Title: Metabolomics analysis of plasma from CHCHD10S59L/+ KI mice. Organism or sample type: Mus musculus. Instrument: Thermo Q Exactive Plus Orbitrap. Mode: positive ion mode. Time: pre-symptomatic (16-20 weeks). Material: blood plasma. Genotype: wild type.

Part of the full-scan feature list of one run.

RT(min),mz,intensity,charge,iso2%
1.24,432.239,2.0e6,-,-
1.24,255.066,1.5e6,-,-
1.24,353.270,1.4e6,-,-
1.24,322.275,1.4e6,-,-
1.24,431.317,1.3e6,-,-
1.24,111.117,1.1e6,-,-
1.24,368.353,8.0e5,-,-
1.24,246.230,2.1e6,-,-
1.24,350.306,1.9e6,-,-
1.24,308.296,1.6e6,-,-
1.24,79.055,1.5e6,-,-
1.24,192.139,1.1e6,-,-
1.24,512.524,1.1e6,-,-
1.24,136.120,9.2e5,-,-
1.24,174.076,6.9e5,-,-
1.25,137.133,2.0e6,-,-
1.25,312.290,1.7e6,-,-
1.25,511.521,1.6e6,-,-
1.25,179.180,1.3e6,-,-
1.25,69.069,1.3e6,-,-
1.25,326.270,9.4e5,-,-
1.25,238.217,8.6e5,-,-
1.25,205.196,7.4e5,-,-
1.25,61.041,7.0e5,-,-
1.25,208.134,2.0e6,-,-
1.25,112.076,1.1e6,-,-
1.25,71.050,8.4e5,-,-
1.25,83.050,7.9e5,-,-
1.25,275.086,7.2e5,-,-
1.25,300.262,6.6e5,-,-
1.25,67.200,6.4e5,-,-
1.26,366.301,1.6e6,-,-
1.26,167.143,1.3e6,-,-
1.26,682.446,9.0e5,-,-
1.26,558.374,8.8e5,-,-
1.26,336.291,8.3e5,-,-
1.26,473.295,7.0e5,-,-
1.26,128.107,2.0e6,-,-
1.26,141.128,1.8e6,-,-
1.26,489.307,1.7e6,-,-
1.26,517.320,1.0e6,-,-
1.26,72.285,9.9e5,-,-
1.26,609.521,7.6e5,-,-
1.27,165.164,1.6e6,-,-
1.27,209.055,1.4e6,-,-
1.27,300.254,1.1e6,-,-
1.27,327.301,9.7e5,-,-
1.27,512.416,6.6e5,-,-
1.27,591.511,2.0e6,-,-
1.27,445.263,1.9e6,-,-
1.27,125.016,1.8e6,-,-
1.27,168.139,1.8e6,-,-
1.27,334.215,1.6e6,-,-
1.27,342.265,1.4e6,-,-
1.27,593.526,1.2e6,-,-
1.27,414.323,9.8e5,-,-
1.27,189.164,7.4e5,-,-
1.27,225.196,6.2e5,-,-
1.27,265.217,2.1e6,-,-
1.27,328.286,1.9e6,-,-
1.27,146.060,1.8e6,-,-
1.27,394.354,1.7e6,-,-
1.27,247.206,1.5e6,-,-
1.27,266.249,1.5e6,-,-
1.27,224.084,1.4e6,-,-
1.27,219.211,1.4e6,-,-
1.27,300.290,1.4e6,-,-
1.27,235.206,1.3e6,-,-
1.27,316.226,1.3e6,-,-
1.27,160.134,1.2e6,-,-
1.27,613.493,1.1e6,-,-
1.27,556.358,8.8e5,-,-
1.28,266.095,1.4e6,-,-
1.28,308.280,1.4e6,-,-
1.28,264.233,1.4e6,-,-
1.28,410.364,8.8e5,-,-
1.28,257.190,7.0e5,-,-
1.28,392.178,6.7e5,-,-
1.28,221.191,5.8e5,-,-
1.28,191.180,2.1e6,-,-
1.28,158.154,1.9e6,-,-
1.28,281.240,1.7e6,-,-
1.28,338.270,1.2e6,-,-
1.28,378.162,1.1e6,-,-
1.28,364.252,1.1e6,-,-
1.28,225.222,9.5e5,-,-
1.28,340.249,8.9e5,-,-
1.28,607.506,8.5e5,-,-
1.28,340.286,7.8e5,-,-
1.28,740.677,7.4e5,-,-
1.29,253.217,2.0e6,-,-
1.29,322.159,1.5e6,-,-
1.29,166.087,1.3e6,-,-
1.29,271.228,1.1e6,-,-
1.29,236.084,9.8e5,-,-
1.29,207.175,9.0e5,-,-
1.29,209.073,8.6e5,-,-
1.29,324.254,7.1e5,-,-
1.29,233.191,5.0e5,-,-
1.29,140.107,4.9e5,-,-
1.29,193.123,2.1e6,-,-
1.29,298.238,2.1e6,-,-
1.29,437.412,1.5e6,-,-
1.29,224.165,1.4e6,-,-
1.29,433.380,1.2e6,-,-
1.29,127.112,1.1e6,-,-
1.29,382.333,1.0e6,-,-
1.29,362.167,9.8e5,-,-
1.29,294.207,9.4e5,-,-
1.29,380.338,9.0e5,-,-
1.29,325.221,8.2e5,-,-
1.29,348.151,7.9e5,-,-
1.29,217.196,6.9e5,-,-
1.29,351.265,5.1e5,-,-
1.29,502.317,4.4e5,-,-
1.30,236.201,2.1e6,-,-
1.30,403.216,1.7e6,1,-
1.30,307.239,1.7e6,-,-
1.30,219.175,1.5e6,-,-
1.30,172.170,1.3e6,-,-
1.30,224.201,1.2e6,-,-
1.30,207.139,1.2e6,-,-
1.30,267.160,7.0e5,-,-
1.30,605.490,7.0e5,-,-
1.30,359.255,6.3e5,-,-
1.30,426.359,6.3e5,-,-
1.30,165.091,6.1e5,-,-
1.30,251.165,6.1e5,-,-
1.30,253.144,5.3e5,-,-
1.30,176.152,4.6e5,-,-
1.30,625.516,4.5e5,-,-
1.30,249.149,4.4e5,-,-
1.30,136.120,4.2e5,-,-
1.30,124.087,4.0e5,-,-
1.30,177.164,1.9e6,-,-
1.30,458.349,1.8e6,1,-
1.30,258.207,1.2e6,-,-
1.30,426.308,1.1e6,-,-
1.30,205.159,9.8e5,-,-
1.30,290.160,7.8e5,-,-
1.30,308.243,7.7e5,-,-
1.30,282.207,7.0e5,-,-
1.30,283.203,6.1e5,-,-
1.30,131.090,5.9e5,-,-
1.30,354.265,5.3e5,-,-
1.30,300.217,5.3e5,-,-
1.30,237.222,4.9e5,-,-
1.30,716.518,4.4e5,-,-
1.30,351.238,4.2e5,-,-
1.30,609.522,3.8e5,-,-
1.31,291.217,1.8e6,-,-
1.31,144.982,1.4e6,-,-
1.31,274.181,1.3e6,-,-
1.31,159.117,1.2e6,-,-
1.31,266.176,8.6e5,-,-
1.31,433.226,8.5e5,-,-
1.31,101.060,6.8e5,-,-
1.31,95.050,6.3e5,-,-
1.31,225.185,5.2e5,-,-
1.31,151.076,5.2e5,-,-
1.31,267.196,4.6e5,-,-
1.31,262.181,3.4e5,-,-
1.31,217.155,2.0e6,-,-
1.31,272.259,1.3e6,-,-
1.31,542.391,1.3e6,-,-
1.31,484.349,1.2e6,1,-
1.31,251.086,1.2e6,-,-
1.31,600.433,9.0e5,-,-
1.31,623.501,7.9e5,-,-
1.31,322.239,7.8e5,-,-
1.31,480.279,7.7e5,-,-
1.31,313.192,7.4e5,-,-
1.31,248.165,6.6e5,-,-
1.31,539.442,6.3e5,-,-
1.31,355.212,5.5e5,-,-
1.31,353.281,5.4e5,-,-
1.31,439.383,5.2e5,-,-
1.31,229.144,4.3e5,-,-
1.31,120.081,4.0e5,-,-
1.31,196.170,2.1e6,-,-
1.31,214.156,2.0e6,-,-
1.31,284.223,1.6e6,-,-
1.31,266.212,1.5e6,-,-
1.31,302.176,1.4e6,-,-
1.31,511.412,1.1e6,-,-
1.31,342.229,1.0e6,-,-
1.31,274.217,9.7e5,-,-
1.31,470.334,9.7e5,-,-
1.31,169.086,9.3e5,-,-
1.31,207.123,8.7e5,-,-
1.31,222.186,8.5e5,-,-
1.31,329.187,8.3e5,-,-
1.31,278.212,7.9e5,-,-
1.31,412.292,7.9e5,-,-
1.31,350.232,6.7e5,-,-
1.31,146.981,6.2e5,-,-
1.31,270.207,5.9e5,-,-
1.31,285.124,5.8e5,-,-
1.31,249.186,5.7e5,-,-
1.31,111.045,5.0e5,-,-
1.31,621.485,4.8e5,-,-
1.31,115.076,4.2e5,-,-
1.32,391.179,1.9e6,-,-
1.32,210.186,1.7e6,-,-
1.32,291.196,1.5e6,-,-
1.32,336.252,1.3e6,-,-
1.32,421.380,1.3e6,-,-
1.32,373.307,8.6e5,-,-
1.32,249.222,7.8e5,-,-
1.32,309.254,7.6e5,-,-
1.32,223.989,7.0e5,-,-
1.32,716.570,6.9e5,-,-
1.32,368.265,6.0e5,-,-
1.32,498.290,5.9e5,-,-
1.32,224.092,5.2e5,-,-
1.32,375.184,5.2e5,-,-
1.32,347.223,5.1e5,-,-
1.32,221.111,4.6e5,-,-
1.32,284.186,3.7e5,-,-
1.32,242.176,1.8e6,-,-
1.32,222.069,1.6e6,-,-
1.32,178.100,1.4e6,-,-
1.32,315.135,1.3e6,-,-
1.32,255.252,1.3e6,-,-
1.32,279.171,1.2e6,-,-
1.32,451.392,1.1e6,-,-
1.32,407.174,1.1e6,-,-
1.32,280.092,9.8e5,-,-
1.32,452.396,9.5e5,-,-
1.32,197.154,8.9e5,-,-
1.32,264.160,8.5e5,-,-
1.32,208.170,8.5e5,-,-
1.32,423.396,8.5e5,-,-
1.32,263.201,7.5e5,-,-
1.32,139.988,6.4e5,-,-
1.32,260.165,6.2e5,-,-
1.32,298.202,5.7e5,-,-
1.32,317.187,5.0e5,-,-
1.32,207.102,4.3e5,-,-
1.32,180.097,3.4e5,-,-
1.33,290.176,1.5e6,-,-
1.33,359.328,1.4e6,-,-
1.33,690.554,1.1e6,1,-
1.33,381.349,6.7e5,-,-
1.33,252.160,6.3e5,-,-
1.33,258.153,6.0e5,-,-
1.33,224.066,5.5e5,-,-
1.33,318.171,5.4e5,-,-
1.33,292.110,4.9e5,-,-
1.33,197.118,4.9e5,-,-
1.33,280.192,4.5e5,-,-
1.33,354.249,3.9e5,-,-
1.33,235.134,3.6e5,-,-
1.33,424.365,1.7e6,1,-
1.33,180.175,1.5e6,-,-
1.33,244.155,1.0e6,-,-
1.33,309.218,6.8e5,-,-
1.33,658.475,6.8e5,-,-
1.33,395.328,6.2e5,-,-
1.33,311.197,5.0e5,-,-
1.33,310.203,4.3e5,-,-
1.33,282.171,3.9e5,-,-
1.33,177.091,3.5e5,-,-
1.34,177.047,9.9e5,-,-
1.34,298.166,6.8e5,-,-
1.34,295.203,5.1e5,-,-
1.34,205.123,3.7e5,-,-
1.34,85.066,1.2e6,-,-
1.34,222.150,9.9e5,-,-
1.34,305.187,9.7e5,-,-
1.34,453.407,9.1e5,-,-
1.34,201.149,5.9e5,-,-
1.34,644.459,4.4e5,-,-
1.34,262.144,4.1e5,-,-
1.34,361.343,3.1e5,-,-
1.35,268.074,1.8e6,-,-
1.35,214.144,1.6e6,-,-
1.35,201.106,1.5e6,-,-
1.35,499.376,1.5e6,-,-
1.35,230.139,1.1e6,-,-
1.35,230.176,9.9e5,-,-
1.35,312.218,9.0e5,-,-
1.35,256.155,7.5e5,-,-
1.35,74.097,7.2e5,-,-
1.35,238.181,6.3e5,-,-
1.35,149.101,6.0e5,-,-
1.35,128.144,6.0e5,-,-
1.35,223.053,5.9e5,-,-
1.35,183.102,5.8e5,-,-
1.35,223.133,5.6e5,-,-
1.35,398.276,5.5e5,-,-
1.35,130.123,5.2e5,-,-
1.35,301.156,5.0e5,-,-
1.35,340.213,4.9e5,-,-
1.35,286.148,4.9e5,-,-
1.35,348.216,4.5e5,-,-
1.35,225.113,3.5e5,-,-
1.35,251.176,3.5e5,-,-
1.35,489.368,3.4e5,-,-
1.35,295.166,3.1e5,-,-
1.35,183.150,2.1e6,-,-
1.35,502.375,1.9e6,1,-
1.35,179.107,1.1e6,-,-
1.35,240.160,8.1e5,-,-
1.35,461.373,8.1e5,-,-
1.35,185.118,8.0e5,-,-
1.35,240.079,6.5e5,-,-
1.35,280.155,6.0e5,-,-
1.35,270.071,5.3e5,-,-
1.35,221.118,5.1e5,-,-
1.35,136.076,4.8e5,-,-
1.35,288.254,3.9e5,-,-
1.35,173.097,3.8e5,-,-
1.35,160.134,3.3e5,-,-
1.35,396.332,2.6e5,-,-
1.35,344.244,1.3e6,-,-
1.35,209.118,1.1e6,-,-
1.35,467.386,1.1e6,-,-
1.35,180.139,9.6e5,-,-
1.35,252.196,7.4e5,-,-
1.35,355.224,7.1e5,-,-
1.35,277.192,7.0e5,-,-
1.35,211.133,6.9e5,-,-
1.35,166.123,6.3e5,-,-
1.35,514.360,6.3e5,-,-
1.35,341.208,5.6e5,-,-
1.35,164.144,4.8e5,-,-
1.35,482.359,4.6e5,-,-
1.35,152.071,3.8e5,-,-
1.35,253.155,3.1e5,-,-
1.36,145.102,2.1e6,-,-
1.36,353.317,1.7e6,-,-
1.36,177.128,1.4e6,-,-
1.36,203.128,1.1e6,-,-
1.36,187.133,9.8e5,-,-
1.36,258.171,9.5e5,-,-
1.36,483.381,9.0e5,-,-
1.36,456.318,7.4e5,-,-
1.36,379.179,5.5e5,-,-
1.36,122.105,3.9e5,-,-
1.36,630.444,3.7e5,-,-
1.36,591.512,3.7e5,-,-
1.36,482.406,2.0e6,1,-
1.36,465.370,1.7e6,1,-
1.36,435.359,1.3e6,1,-
1.36,199.133,1.1e6,-,-
1.36,169.134,1.0e6,-,-
1.36,242.139,9.6e5,-,-
1.36,220.131,9.3e5,-,-
1.36,481.365,9.0e5,-,-
1.36,250.143,6.4e5,-,-
1.36,572.401,6.2e5,-,-
1.36,301.119,5.8e5,-,-
1.36,271.202,5.8e5,-,-
1.36,389.208,5.6e5,-,-
1.36,85.029,3.9e5,-,-
1.36,651.467,3.8e5,-,-
1.36,309.182,3.2e5,-,-
1.37,224.186,2.0e6,-,-
1.37,468.390,1.3e6,-,-
1.37,151.097,1.2e6,-,-
1.37,455.386,1.2e6,-,-
1.37,349.036,7.7e5,-,-
1.37,496.422,7.5e5,-,-
1.37,89.060,7.0e5,-,-
1.37,447.359,6.0e5,-,-
1.37,498.365,4.7e5,-,-
1.37,440.323,3.8e5,-,-
1.37,413.302,3.7e5,-,-
1.37,194.115,1.4e6,-,-
1.37,216.196,1.3e6,-,-
1.37,409.344,9.3e5,-,-
1.37,217.192,8.8e5,-,-
1.37,65.039,6.8e5,-,-
1.38,453.370,1.9e6,1,-
1.38,167.107,1.7e6,-,-
1.38,71.050,1.6e6,-,-
1.38,191.107,1.2e6,-,-
1.38,174.055,9.7e5,-,-
1.38,87.045,4.4e5,-,-
1.38,330.265,2.1e6,1,-
1.38,797.582,1.1e6,2,-
1.38,330.247,9.2e5,-,-
1.38,812.101,9.1e5,-,-
1.38,224.129,7.6e5,-,-
1.38,673.162,7.5e5,-,-
1.38,227.128,7.1e5,-,-
1.38,754.557,6.9e5,-,-
1.38,106.066,4.8e5,-,-
1.39,616.465,2.1e6,1,-
1.39,644.478,2.0e6,2,-
1.39,634.470,1.8e6,-,-
1.39,558.422,1.8e6,1,-
1.39,595.774,1.7e6,3,-
1.39,782.578,1.6e6,2,-
1.39,557.079,1.5e6,3,-
1.39,562.085,1.4e6,-,-
1.39,760.564,1.3e6,2,-
1.39,731.543,1.3e6,2,-
1.39,653.815,1.2e6,3,-
